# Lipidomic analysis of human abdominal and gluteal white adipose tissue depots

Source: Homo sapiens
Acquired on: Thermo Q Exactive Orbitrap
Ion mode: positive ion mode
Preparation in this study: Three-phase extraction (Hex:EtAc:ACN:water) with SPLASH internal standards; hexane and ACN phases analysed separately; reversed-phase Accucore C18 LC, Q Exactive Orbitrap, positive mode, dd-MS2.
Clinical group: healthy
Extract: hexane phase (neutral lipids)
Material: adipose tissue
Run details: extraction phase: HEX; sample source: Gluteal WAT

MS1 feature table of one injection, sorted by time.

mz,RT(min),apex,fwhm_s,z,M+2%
1117.011,24.28,1.6e5,11,-,-
1088.994,24.28,1.4e5,13,-,-
942.886,24.33,1.5e6,16,1,-
941.795,24.33,9.1e5,16,1,-
968.903,24.33,6.7e5,13,1,-
947.841,24.33,4.6e5,19,1,-
915.779,24.33,3.5e5,16,1,-
1067.012,24.33,2.8e5,29,1,-
993.815,24.33,1.3e5,16,-,-
1183.060,24.37,7.5e5,32,1,-
384.208,24.37,2.8e5,187,-,-
973.855,24.37,2.8e5,13,-,-
702.865,24.37,2.6e5,170,-,-
897.788,24.41,1.3e6,16,-,-
1188.016,24.41,3.4e5,24,1,35
337.274,24.41,1.2e5,76,-,-
878.856,24.50,5.1e5,16,1,-
960.978,24.50,4.5e5,24,1,-
354.286,24.50,2.7e5,594,-,-
365.106,24.50,1.5e5,176,-,-
640.587,24.50,1.4e5,528,-,-
431.918,24.50,1.4e5,21,-,-
553.416,24.50,1.2e5,95,-,-
719.856,24.50,1.1e5,54,-,-
1157.043,24.55,1.5e6,35,1,-
1161.999,24.55,7.1e5,32,1,34
1033.839,24.55,6.7e5,16,1,-
904.871,24.55,4.9e5,11,1,-
891.822,24.55,3.1e5,227,-,-
661.613,24.55,2.5e5,19,-,-
1050.826,24.55,1.9e5,11,-,-
1101.828,24.55,1.9e5,11,-,-
770.852,24.55,1.6e5,171,-,-
585.530,24.55,1.2e5,38,-,-
424.203,24.55,1.2e5,27,-,-
843.779,24.59,1.5e6,16,1,19
312.363,24.59,6.3e5,607,-,-
990.930,24.59,6.2e5,19,-,-
1105.010,24.59,2.7e5,19,1,-
1016.954,24.59,2.2e5,13,-,-
759.224,24.59,1.6e5,536,-,-
865.769,24.59,1.4e5,523,-,-
970.917,24.64,1.2e6,19,1,-
949.857,24.64,9.8e5,19,1,-
1007.836,24.64,8.8e5,27,1,29
1005.883,24.64,6.0e5,16,1,-
975.871,24.64,3.9e5,16,1,-
549.415,24.64,1.6e5,491,-,-
637.562,24.64,1.1e5,11,-,-
916.872,24.68,1.3e6,24,1,-
921.826,24.68,6.2e5,21,1,-
680.482,24.68,3.2e5,576,-,-
1026.940,24.68,1.9e5,16,1,-
852.841,24.72,2.3e5,11,-,-
385.179,24.72,1.7e5,197,-,-
270.280,24.72,1.1e5,46,-,-
1131.027,24.77,7.5e5,51,1,34
1135.982,24.77,3.6e5,45,1,-
308.280,24.77,1.4e5,515,-,-
570.459,24.81,4.0e5,594,-,-
371.163,24.81,3.5e5,237,-,-
633.583,24.81,3.0e5,14,-,-
605.553,24.81,2.8e5,16,-,-
1024.817,24.81,1.6e5,22,-,-
799.681,24.81,1.2e5,294,-,-
820.741,24.86,1.4e6,392,-,-
544.459,24.86,3.9e5,573,-,-
483.410,24.86,1.7e5,547,-,-
890.856,24.91,9.0e5,16,1,-
895.812,24.91,5.2e5,14,1,-
442.371,24.91,1.3e5,496,-,-
772.544,24.91,1.1e5,106,-,-
1171.060,24.95,2.8e5,16,1,-
439.151,24.95,1.4e5,157,-,-
995.842,25.00,3.4e5,14,1,-
1069.028,25.04,5.1e5,16,1,-
357.148,25.04,4.3e5,256,-,-
1185.077,25.04,3.6e5,30,1,-
1040.960,25.04,3.6e5,22,1,-
1091.011,25.04,2.9e5,14,1,-
1190.031,25.04,2.0e5,33,-,-
425.135,25.04,1.9e5,195,-,-
1035.874,25.04,1.7e5,11,-,-
469.394,25.04,1.1e5,19,-,-
383.205,25.09,1.4e6,181,-,-
343.132,25.09,2.1e5,227,-,-
358.201,25.09,1.3e5,144,-,-
951.829,25.09,1.1e5,14,-,-
597.441,25.09,1.1e5,16,-,-
829.726,25.13,1.8e5,334,-,-
929.795,25.18,9.4e5,16,1,-
970.918,25.18,7.4e5,16,1,-
975.872,25.18,3.6e5,11,1,-
607.567,25.18,2.6e5,14,-,-
1064.995,25.18,2.0e5,11,-,-
585.530,25.18,1.1e5,458,-,-
736.611,25.18,9.9e4,19,-,-
897.826,25.22,1.4e6,17,1,21
922.881,25.22,1.3e6,41,1,21
1159.060,25.22,5.4e5,25,1,36
436.343,25.22,4.9e5,246,-,-
927.835,25.22,4.0e5,36,-,-
1043.014,25.22,3.9e5,14,1,-
1164.014,25.22,3.0e5,22,1,-
969.827,25.22,2.1e5,11,-,-
452.235,25.22,1.1e5,27,-,-
552.198,25.22,1.1e5,33,-,-
853.727,25.27,1.1e6,400,1,-
908.778,25.27,1.1e6,384,-,-
905.760,25.27,9.1e5,398,-,-
855.742,25.27,8.6e5,339,1,-
877.730,25.27,5.3e5,368,1,-
851.713,25.27,5.3e5,368,-,-
827.711,25.27,3.9e5,379,-,-
825.696,25.27,3.8e5,368,1,-
897.732,25.27,3.7e5,320,1,-
903.747,25.27,2.6e5,382,-,-
923.747,25.27,2.3e5,181,1,-
869.700,25.27,1.4e5,342,-,-
867.743,25.27,1.3e5,339,-,-
702.538,25.27,1.1e5,451,-,-
601.522,25.32,9.1e4,36,-,-
920.864,25.36,4.8e5,14,1,-
925.812,25.36,1.7e5,44,-,-
709.827,25.36,1.2e5,106,-,-
537.396,25.36,1.1e5,87,-,-
1133.045,25.41,2.7e5,19,1,-
1061.870,25.41,2.5e5,11,-,-
932.903,25.41,2.2e5,16,-,-
437.347,25.41,1.6e5,200,-,-
1137.998,25.41,1.3e5,11,-,-
268.199,25.41,1.3e5,461,-,-
253.180,25.41,9.9e4,27,-,-
1019.899,25.46,1.5e6,14,1,28
972.934,25.46,1.4e6,14,1,19
977.888,25.46,7.4e5,14,1,-
1028.958,25.46,2.8e5,16,1,-
1035.870,25.46,1.9e5,14,-,-
493.123,25.46,1.2e5,117,-,-
1041.963,25.46,1.2e5,11,-,-
324.218,25.46,9.6e4,16,-,-
895.715,25.50,2.1e5,406,-,-
651.868,25.50,1.5e5,179,-,-
319.285,25.50,1.0e5,38,-,-
592.542,25.50,1.0e5,41,-,-
629.556,25.50,9.5e4,22,-,-
866.856,25.54,4.4e5,16,1,-
871.811,25.54,3.1e5,19,1,-
828.811,25.54,1.1e5,87,-,-
637.562,25.54,1.0e5,296,-,-
279.180,25.59,1.1e5,426,-,-
479.263,25.59,1.1e5,101,-,-
983.843,25.64,9.2e5,16,1,30
868.746,25.64,9.3e4,27,-,-
452.235,25.64,9.2e4,63,-,-
906.888,25.68,1.2e5,11,-,-
255.196,25.68,8.6e4,22,-,-
358.151,25.68,8.0e4,30,-,-
773.276,25.73,8.4e4,14,-,-
1042.976,25.77,4.2e5,17,-,-
1047.931,25.77,1.9e5,11,-,-
923.842,25.77,1.8e5,11,-,-
651.337,25.77,9.6e4,76,-,-
363.311,25.77,7.8e4,25,-,-
951.873,25.82,1.0e6,22,1,23
1007.900,25.82,9.6e5,14,1,25
431.918,25.82,1.1e5,120,-,-
659.289,25.82,1.1e5,63,-,-
328.358,25.82,1.1e5,426,-,-
281.212,25.87,8.3e4,25,-,-
369.889,25.91,2.2e5,512,-,-
849.696,25.91,9.6e4,32,-,-
454.294,25.91,9.5e4,79,-,-
314.278,25.91,8.9e4,36,-,-
530.407,25.91,8.7e4,16,-,-
258.137,25.96,9.0e4,57,-,-
981.884,26.00,6.6e5,19,1,26
950.913,26.00,2.6e5,41,1,-
1149.092,26.00,1.8e5,27,1,-
924.752,26.00,1.0e5,290,-,-
921.729,26.00,9.5e4,63,-,-
404.302,26.00,8.4e4,19,-,-
352.247,26.00,8.3e4,22,-,-
920.902,26.05,8.9e5,16,1,20
941.853,26.05,8.0e5,25,1,24
925.857,26.05,6.5e5,16,1,-
896.721,26.05,1.3e5,106,-,-
307.191,26.05,8.5e4,14,-,-
838.840,26.09,9.1e4,24,-,-
1123.076,26.14,2.1e5,14,1,-
626.846,26.14,1.3e5,173,-,-
597.442,26.14,9.0e4,32,-,-
1042.976,26.18,4.8e5,16,1,45
1037.890,26.18,3.1e5,13,1,-
1047.931,26.18,2.0e5,13,1,-
931.778,26.18,9.6e4,38,-,-
453.399,26.18,8.5e4,67,-,-
553.416,26.23,8.9e4,11,-,-
726.625,26.32,9.0e4,32,-,-
631.811,26.32,8.9e4,86,-,-
894.888,26.36,1.4e5,11,-,-
293.174,26.36,8.4e4,16,-,-
1011.874,26.41,2.6e5,13,1,-
281.212,26.41,7.7e4,16,-,-
275.201,26.45,8.1e4,54,-,-
324.218,26.50,8.8e4,40,-,-
270.215,26.50,7.8e4,14,-,-
1030.976,26.54,3.1e5,13,1,-
974.950,26.59,4.3e5,13,1,-
979.905,26.59,2.7e5,13,1,-
325.293,26.59,1.6e5,16,-,-
298.347,26.63,1.6e5,499,-,-
1177.123,26.68,1.4e5,16,1,-
964.928,26.72,6.1e5,24,1,19
969.884,26.72,2.3e5,22,1,-
894.866,26.72,1.5e5,14,-,-
916.837,26.72,1.2e5,94,-,-
474.380,26.72,9.5e4,54,-,-
855.831,26.77,7.2e5,16,1,19
1004.960,26.77,4.4e5,16,1,-
698.256,26.77,3.6e5,565,-,-
1009.916,26.77,1.9e5,11,-,-
256.264,26.77,1.7e5,541,-,-
1173.089,26.77,1.6e5,11,1,-
592.542,26.77,1.1e5,380,-,-
572.490,26.77,9.6e4,105,-,-
881.833,26.77,8.1e4,24,-,-
663.455,26.81,7.3e5,578,-,-
948.934,26.81,4.1e5,14,1,-
1151.107,26.81,3.2e5,16,1,-
403.234,26.81,2.9e5,576,-,-
953.888,26.81,2.1e5,11,-,-
868.850,26.81,1.8e5,14,1,-
648.464,26.81,1.2e5,265,-,-
908.860,26.81,1.1e5,24,-,-
619.353,26.81,1.1e5,347,-,-
895.774,26.81,1.0e5,105,-,-
849.697,26.81,9.9e4,102,-,-
665.462,26.81,9.5e4,236,-,-
885.784,26.81,8.9e4,89,-,-
566.572,26.81,8.9e4,64,-,-
530.407,26.81,8.7e4,97,-,-
892.834,26.81,8.4e4,30,-,-
532.440,26.81,7.7e4,16,-,-
1044.992,26.86,1.0e6,14,1,27
1049.947,26.86,3.7e5,11,1,-
852.715,26.86,2.7e5,398,-,-
537.537,26.86,1.4e5,467,-,-
832.242,26.86,8.2e4,32,-,-
1125.092,26.90,1.8e5,19,-,-
313.098,26.90,1.8e5,533,-,-
773.276,26.90,1.1e5,81,-,-
838.785,26.90,1.1e5,97,-,-
830.730,26.90,8.3e4,32,-,-
335.221,26.90,8.2e4,51,-,-
548.505,26.95,8.1e5,478,1,-
610.186,26.95,3.7e5,589,-,-
625.238,26.95,2.5e5,512,-,-
699.257,26.95,2.4e5,562,-,-
277.129,26.95,2.3e5,592,-,-
868.747,26.95,1.1e5,105,-,-
424.364,26.99,3.5e5,592,-,-
593.600,26.99,9.0e4,73,-,-
341.094,26.99,8.8e4,16,-,-
415.107,26.99,8.7e4,19,-,-
1018.976,27.04,1.3e6,13,1,27
1023.931,27.04,4.5e5,13,1,-
758.223,27.04,2.3e5,568,-,-
647.460,27.04,2.1e5,518,-,-
565.568,27.04,2.0e5,464,-,-
700.256,27.04,1.9e5,562,1,-
552.198,27.04,1.2e5,407,-,-
475.311,27.04,1.0e5,407,-,-
438.380,27.08,5.8e5,654,-,-
637.306,27.13,2.0e5,568,-,-
257.190,27.13,1.8e5,555,-,-
1059.008,27.13,1.7e5,11,-,-
478.179,27.13,9.7e4,139,-,-
933.794,27.13,9.2e4,162,-,-
684.204,27.17,3.6e5,573,-,-
626.237,27.17,1.7e5,504,-,-
312.327,27.17,1.6e5,510,-,-
1153.121,27.17,1.6e5,43,1,-
459.303,27.17,1.1e5,423,-,-
476.330,27.17,9.4e4,100,-,-
587.548,27.17,9.1e4,180,-,-
371.316,27.22,1.1e6,565,-,-
419.316,27.22,7.5e5,515,-,-
275.259,27.22,1.9e5,539,-,-
448.351,27.22,1.1e5,377,-,-
523.474,27.22,1.0e5,161,-,-
282.280,27.22,9.4e4,164,-,-
263.165,27.22,7.6e4,27,-,-
839.836,27.26,2.2e5,11,-,-
263.082,27.26,1.1e5,241,-,-
992.960,27.31,1.8e5,19,1,-
255.196,27.31,1.0e5,201,-,-
687.203,27.31,8.0e4,51,-,-
624.238,27.35,4.2e5,526,-,-
468.391,27.35,4.1e5,581,-,-
1073.023,27.35,3.4e5,11,1,-
422.327,27.35,2.4e5,278,-,-
611.186,27.35,2.1e5,544,-,-
536.167,27.35,2.0e5,464,-,-
402.825,27.35,1.8e5,374,-,-
364.343,27.35,1.3e5,483,-,-
450.359,27.35,1.1e5,167,-,-
897.777,27.35,1.1e5,51,-,-
256.821,27.35,9.7e4,43,-,-
363.311,27.35,9.5e4,334,-,-
801.696,27.35,9.2e4,115,-,-
334.837,27.35,9.1e4,144,-,-
281.843,27.35,8.8e4,75,-,-
479.263,27.35,7.7e4,21,-,-
828.715,27.39,2.2e5,387,-,-
381.226,27.39,8.4e4,46,-,-
464.375,27.39,8.2e4,51,-,-
291.254,27.44,2.5e5,578,-,-
388.343,27.44,1.7e5,541,-,-
259.191,27.44,1.7e5,504,-,-
285.243,27.44,1.4e5,560,-,-
601.522,27.44,1.0e5,273,-,-
550.219,27.44,9.6e4,243,-,-
582.511,27.44,8.3e4,45,-,-
512.417,27.48,3.6e5,631,-,-
427.847,27.48,1.7e5,470,-,-
376.270,27.48,1.4e5,459,-,-
612.184,27.48,1.4e5,459,-,-
377.327,27.48,1.1e5,382,-,-
291.872,27.48,1.0e5,161,-,-
392.796,27.48,8.8e4,104,-,-
725.613,27.48,8.3e4,29,-,-
767.697,27.48,8.1e4,21,-,-
470.334,27.48,7.1e4,21,-,-
272.259,27.53,6.7e5,589,-,-
313.366,27.53,1.4e5,515,-,-
502.375,27.53,9.0e4,129,-,-
264.853,27.53,7.9e4,46,-,-
1047.008,27.57,2.9e5,16,1,-
372.320,27.57,2.8e5,520,-,-
420.320,27.57,2.2e5,507,-,-
314.278,27.57,8.9e4,72,-,-
289.179,27.57,7.5e4,24,-,-
369.126,27.62,9.1e5,523,-,-
330.009,27.62,1.8e5,488,-,-
363.254,27.62,1.6e5,486,-,-
644.495,27.62,1.2e5,453,-,-
335.221,27.62,1.1e5,328,-,-
283.840,27.62,9.4e4,43,-,-
340.294,27.62,8.7e4,121,-,-
361.856,27.62,7.4e4,32,-,-
251.001,27.66,3.1e5,515,-,-
332.840,27.66,9.6e4,134,-,-
337.274,27.66,9.3e4,271,-,-
433.332,27.71,1.9e5,552,-,-
301.901,27.71,1.2e5,437,-,-
846.487,27.71,8.8e4,88,-,-
417.818,27.71,8.2e4,40,-,-
341.094,27.71,7.9e4,24,-,-
389.269,27.71,7.5e4,51,-,-
416.355,27.75,7.8e4,56,-,-
251.186,27.80,9.3e5,589,-,-
452.323,27.80,7.9e5,647,-,-
482.406,27.80,6.1e5,654,-,-
331.003,27.80,5.1e5,520,-,-
286.959,27.80,3.2e5,423,-,-
252.998,27.80,2.2e5,518,-,-
418.244,27.84,1.4e6,592,-,-
446.276,27.84,1.4e6,644,-,-
251.047,27.84,7.9e5,520,1,-
370.129,27.84,2.2e5,523,-,-
551.505,27.84,1.1e5,418,-,-
497.832,27.84,9.7e4,198,-,-
453.399,27.84,8.3e4,104,-,-
925.807,27.84,7.4e4,21,-,-
325.201,27.84,6.6e4,11,-,-
526.433,27.89,5.4e5,626,-,-
654.333,27.89,2.6e5,523,-,-
400.828,27.89,1.9e5,407,-,-
495.835,27.89,1.5e5,448,-,-
337.217,27.93,8.9e4,340,-,-
298.246,27.93,8.1e4,32,-,-
266.850,27.93,7.7e4,70,-,-
284.295,27.97,4.3e5,523,-,-
488.359,27.97,7.0e4,21,-,-
447.348,28.02,3.4e5,526,-,-
358.201,28.02,7.4e4,51,-,-
464.375,28.06,8.7e4,13,-,-
336.311,28.15,1.2e5,488,-,-
351.253,28.15,7.9e4,11,-,-
299.222,28.15,7.3e4,27,-,-
419.815,28.15,6.6e4,11,-,-
404.301,28.20,1.1e5,377,-,-
497.425,28.20,9.3e4,80,-,-
469.394,28.24,1.2e5,437,-,-
336.239,28.24,7.4e4,13,-,-
863.754,28.24,7.4e4,38,-,-
425.366,28.29,1.3e5,472,-,-
712.609,28.29,7.8e4,59,-,-
838.749,28.29,7.3e4,21,-,-
